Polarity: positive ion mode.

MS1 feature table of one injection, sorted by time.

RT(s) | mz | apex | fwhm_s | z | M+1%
890 | 394.344 | 4.3e1 | 5 | - | -
890 | 149.019 | 3.7e1 | 5 | - | -
890 | 517.441 | 3.6e1 | 3 | - | -
891 | 490.431 | 7.7e1 | 3 | - | -
891 | 451.385 | 5.5e1 | 3 | - | -
891 | 519.455 | 5.3e1 | 5 | - | -
891 | 604.551 | 3.4e1 | 4 | - | -
891 | 462.391 | 4.8e1 | 13 | - | -
891 | 590.551 | 4.3e1 | 4 | - | -
891 | 427.385 | 3.9e1 | 4 | - | -
891 | 463.394 | 3.8e1 | 5 | - | -
891 | 411.344 | 3.4e1 | 5 | - | -
892 | 572.436 | 8.0e1 | 30 | - | -
892 | 437.372 | 4.1e1 | 4 | - | -
892 | 716.554 | 4.0e1 | 6 | - | -
892 | 558.477 | 3.4e1 | 9 | - | -
892 | 512.409 | 7.5e1 | 10 | - | -
892 | 445.318 | 6.1e1 | 4 | - | -
892 | 477.408 | 5.7e1 | 3 | - | -
892 | 536.503 | 5.0e1 | 4 | - | -
892 | 441.405 | 3.6e1 | 5 | - | -
893 | 529.445 | 1.1e2 | 10 | - | -
893 | 498.396 | 7.3e1 | 28 | - | -
893 | 479.417 | 6.9e1 | 5 | - | -
893 | 223.986 | 6.7e1 | 27 | - | -
893 | 507.455 | 6.5e1 | 11 | - | -
893 | 517.431 | 4.5e1 | 3 | - | -
893 | 501.393 | 3.8e1 | 3 | - | -
893 | 549.503 | 3.4e1 | 4 | - | -
893 | 243.883 | 7.5e1 | 12 | - | -
893 | 504.439 | 6.4e1 | 6 | - | -
893 | 499.395 | 3.9e1 | 7 | - | -
893 | 394.336 | 3.7e1 | 6 | - | -
894 | 566.552 | 4.1e1 | 4 | - | -
894 | 464.412 | 7.8e1 | 17 | - | -
894 | 518.453 | 7.6e1 | 10 | - | -
894 | 467.428 | 6.3e1 | 9 | - | -
894 | 491.421 | 5.7e1 | 4 | - | -
894 | 550.516 | 5.0e1 | 16 | - | -
894 | 516.441 | 5.0e1 | 5 | - | -
894 | 600.460 | 4.5e1 | 7 | - | -
894 | 592.568 | 3.9e1 | 8 | - | -
894 | 407.333 | 3.8e1 | 11 | - | -
894 | 486.392 | 3.4e1 | 5 | - | -
895 | 270.276 | 1.5e2 | 7 | - | -
895 | 482.393 | 7.0e1 | 6 | - | -
895 | 516.450 | 6.4e1 | 6 | - | -
895 | 505.440 | 6.2e1 | 9 | - | -
895 | 746.548 | 5.7e1 | 20 | - | -
895 | 602.547 | 4.4e1 | 4 | - | -
895 | 176.953 | 3.8e1 | 30 | - | -
895 | 270.273 | 1.3e2 | 15 | - | -
895 | 180.951 | 4.4e1 | 3 | - | -
895 | 672.515 | 4.2e1 | 8 | - | -
895 | 425.367 | 4.1e1 | 4 | - | -
895 | 576.532 | 3.9e1 | 2 | - | -
896 | 490.424 | 8.1e1 | 5 | - | -
896 | 442.427 | 5.9e1 | 14 | - | -
896 | 451.393 | 5.4e1 | 5 | - | -
896 | 543.443 | 4.8e1 | 5 | - | -
896 | 249.874 | 3.7e1 | 3 | - | -
896 | 606.589 | 3.3e1 | 4 | - | -
897 | 145.952 | 5.1e1 | 12 | - | -
897 | 616.454 | 4.7e1 | 3 | - | -
897 | 536.491 | 4.7e1 | 3 | - | -
897 | 461.374 | 4.5e1 | 6 | - | -
897 | 463.389 | 4.1e1 | 5 | - | -
897 | 453.771 | 3.4e1 | 7 | - | -
897 | 186.976 | 7.4e1 | 5 | - | -
897 | 481.436 | 7.4e1 | 4 | - | -
897 | 527.426 | 6.0e1 | 18 | - | -
897 | 428.403 | 3.8e1 | 7 | - | -
897 | 391.285 | 3.8e1 | 4 | - | -
897 | 121.959 | 3.4e1 | 29 | - | -
898 | 506.456 | 1.1e2 | 4 | - | -
898 | 504.447 | 9.2e1 | 16 | - | -
898 | 454.431 | 8.8e1 | 5 | - | -
898 | 140.993 | 8.6e1 | 10 | - | -
898 | 573.458 | 5.9e1 | 14 | - | -
898 | 436.377 | 5.4e1 | 5 | - | -
898 | 584.473 | 5.2e1 | 4 | - | -
898 | 557.458 | 5.2e1 | 6 | - | -
898 | 439.385 | 4.8e1 | 20 | - | -
898 | 408.355 | 4.8e1 | 5 | - | -
898 | 580.576 | 4.5e1 | 5 | - | -
898 | 448.375 | 3.8e1 | 4 | - | -
898 | 143.919 | 3.4e1 | 6 | - | -
898 | 613.519 | 3.4e1 | 7 | - | -
898 | 452.405 | 1.1e2 | 10 | - | -
898 | 149.023 | 4.7e1 | 13 | - | -
898 | 602.540 | 4.2e1 | 5 | - | -
898 | 553.430 | 3.7e1 | 6 | - | -
899 | 440.353 | 9.7e1 | 16 | - | -
899 | 556.446 | 8.4e1 | 4 | 1 | 58
899 | 564.529 | 5.7e1 | 11 | - | -
899 | 531.464 | 4.8e1 | 3 | - | -
899 | 747.548 | 3.3e1 | 12 | - | -
899 | 335.269 | 6.4e1 | 15 | - | -
899 | 503.423 | 6.1e1 | 10 | - | -
899 | 571.457 | 5.7e1 | 10 | - | -
899 | 489.409 | 5.5e1 | 21 | - | -
899 | 574.511 | 4.8e1 | 11 | - | -
900 | 423.343 | 6.2e1 | 7 | - | -
900 | 501.397 | 5.2e1 | 6 | - | -
900 | 265.249 | 4.7e1 | 13 | - | -
900 | 245.877 | 4.2e1 | 14 | - | -
900 | 394.340 | 4.1e1 | 5 | - | -
900 | 426.402 | 3.5e1 | 7 | - | -
900 | 480.441 | 1.2e2 | 5 | - | -
900 | 478.431 | 1.0e2 | 13 | - | -
900 | 475.397 | 9.6e1 | 14 | - | -
900 | 419.332 | 6.5e1 | 4 | - | -
900 | 470.460 | 6.2e1 | 9 | 1 | 41
900 | 450.400 | 5.8e1 | 16 | - | -
900 | 580.550 | 5.7e1 | 4 | - | -
900 | 703.536 | 3.8e1 | 6 | - | -
900 | 363.283 | 3.3e1 | 5 | - | -
901 | 243.879 | 9.1e1 | 7 | - | -
901 | 410.347 | 8.3e1 | 20 | - | -
901 | 746.557 | 6.5e1 | 7 | - | -
901 | 578.546 | 5.9e1 | 6 | - | -
901 | 552.535 | 5.4e1 | 6 | - | -
901 | 190.977 | 4.3e1 | 30 | - | -
901 | 474.401 | 4.1e1 | 10 | - | -
901 | 553.440 | 3.7e1 | 6 | - | -
901 | 597.484 | 3.7e1 | 3 | - | -
901 | 434.355 | 3.7e1 | 4 | - | -
902 | 658.499 | 8.8e1 | 7 | - | -
902 | 411.351 | 6.1e1 | 11 | - | -
902 | 545.465 | 5.7e1 | 9 | - | -
902 | 427.380 | 4.3e1 | 6 | - | -
902 | 273.166 | 3.8e1 | 14 | - | -
902 | 542.431 | 8.5e1 | 14 | - | -
902 | 533.480 | 7.8e1 | 7 | - | -
902 | 313.244 | 4.0e1 | 6 | - | -
902 | 559.491 | 3.9e1 | 5 | - | -
902 | 428.418 | 3.8e1 | 5 | - | -
902 | 608.607 | 3.8e1 | 6 | - | -
902 | 457.340 | 3.5e1 | 15 | - | -
903 | 532.471 | 9.2e1 | 11 | - | -
903 | 534.492 | 8.6e1 | 3 | - | -
903 | 531.455 | 7.3e1 | 9 | - | -
903 | 487.382 | 7.2e1 | 6 | - | -
903 | 499.390 | 5.8e1 | 8 | - | -
903 | 426.390 | 4.5e1 | 5 | - | -
903 | 616.460 | 4.4e1 | 3 | - | -
903 | 512.504 | 4.3e1 | 4 | - | -
903 | 577.533 | 3.7e1 | 3 | - | -
903 | 493.446 | 8.8e1 | 7 | - | -
903 | 515.424 | 6.4e1 | 15 | - | -
903 | 485.376 | 5.9e1 | 14 | - | -
903 | 558.480 | 5.4e1 | 8 | - | -
904 | 481.445 | 8.0e1 | 24 | - | -
904 | 516.441 | 7.2e1 | 7 | - | -
904 | 473.364 | 6.0e1 | 10 | - | -
904 | 588.520 | 4.1e1 | 5 | - | -
904 | 176.950 | 3.9e1 | 8 | - | -
904 | 619.430 | 3.4e1 | 6 | - | -
904 | 462.398 | 6.0e1 | 9 | - | -
904 | 349.263 | 4.8e1 | 9 | - | -
904 | 588.529 | 4.1e1 | 9 | - | -
904 | 434.362 | 4.0e1 | 3 | - | -
904 | 596.596 | 3.8e1 | 6 | - | -
904 | 662.642 | 3.4e1 | 7 | - | -
905 | 512.413 | 7.7e1 | 9 | - | -
905 | 450.393 | 6.5e1 | 11 | - | -
905 | 584.480 | 6.5e1 | 5 | - | -
905 | 174.955 | 6.3e1 | 30 | - | -
905 | 443.331 | 6.3e1 | 23 | - | -
905 | 451.389 | 5.6e1 | 9 | - | -
905 | 437.372 | 5.5e1 | 5 | - | -
905 | 510.486 | 7.9e1 | 9 | - | -
905 | 558.489 | 5.8e1 | 6 | - | -
906 | 479.425 | 9.1e1 | 30 | - | -
906 | 401.283 | 7.4e1 | 18 | - | -
906 | 574.506 | 5.6e1 | 5 | - | -
906 | 543.462 | 5.3e1 | 5 | - | -
906 | 461.378 | 5.0e1 | 5 | - | -
906 | 618.581 | 4.3e1 | 4 | - | -
906 | 407.318 | 3.6e1 | 3 | - | -
906 | 182.956 | 1.5e2 | 43 | - | -
906 | 243.882 | 1.1e2 | 13 | - | -
906 | 151.949 | 1.1e2 | 24 | - | -
906 | 496.478 | 1.0e2 | 4 | - | -
906 | 490.426 | 8.5e1 | 16 | - | -
906 | 489.398 | 7.2e1 | 7 | - | -
906 | 580.567 | 6.8e1 | 4 | - | -
906 | 592.552 | 5.6e1 | 4 | - | -
906 | 537.503 | 5.5e1 | 10 | - | -
906 | 642.509 | 5.0e1 | 6 | - | -
906 | 703.541 | 4.0e1 | 3 | - | -
906 | 400.376 | 3.5e1 | 6 | - | -
907 | 522.493 | 1.1e2 | 4 | - | -
907 | 440.350 | 8.6e1 | 5 | - | -
907 | 512.403 | 7.1e1 | 6 | - | -
907 | 453.410 | 6.6e1 | 9 | - | -
907 | 620.590 | 6.1e1 | 14 | - | -
907 | 427.385 | 4.2e1 | 7 | - | -
907 | 540.537 | 4.2e1 | 3 | - | -
907 | 730.536 | 4.2e1 | 6 | - | -
